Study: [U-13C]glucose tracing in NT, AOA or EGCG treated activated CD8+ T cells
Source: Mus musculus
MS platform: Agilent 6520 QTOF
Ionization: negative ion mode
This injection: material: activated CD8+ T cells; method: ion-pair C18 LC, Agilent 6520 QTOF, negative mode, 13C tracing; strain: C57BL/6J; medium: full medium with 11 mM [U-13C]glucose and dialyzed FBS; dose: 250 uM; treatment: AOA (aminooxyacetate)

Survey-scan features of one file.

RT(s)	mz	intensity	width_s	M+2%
377	406.977	1.4e4	1	11
377	474.966	1.2e4	2	14
377	542.954	1.2e4	2	13
377	610.941	1.1e4	2	-
377	338.991	9.6e3	2	14
377	621.962	4.9e3	1	-
377	893.914	4.8e3	1	-
377	825.924	4.6e3	1	-
378	124.007	1.3e5	2	4
378	187.092	6.2e4	2	-
378	271.004	2.3e4	1	12
378	181.071	1.1e4	2	-
378	301.084	1.2e4	2	-
378	233.097	7.4e3	2	-
379	526.875	6.1e3	3	-
379	616.844	6.0e3	2	-
379	458.888	8.6e3	4	-
379	548.858	6.3e3	3	-
380	254.926	2.4e4	7	-
380	322.913	1.6e4	6	-
380	390.901	1.2e4	5	-
380	690.799	4.9e3	3	-
380	668.816	4.7e3	5	-
380	464.854	8.7e3	6	-
380	600.828	6.4e3	5	-
381	532.841	7.4e3	6	-
381	105.037	6.5e3	3	-
381	118.041	1.6e4	3	-
381	123.048	1.5e4	3	-
381	167.065	1.3e4	3	-
381	149.055	8.0e3	3	-
381	74.024	5.6e3	4	-
382	185.076	1.2e5	3	-
382	231.081	4.2e4	4	3
382	92.034	3.1e4	3	-
382	61.020	7.2e3	4	-
382	299.069	5.4e4	3	-
382	396.866	9.1e3	6	-
382	184.072	6.5e3	3	-
382	274.124	8.1e3	2	-
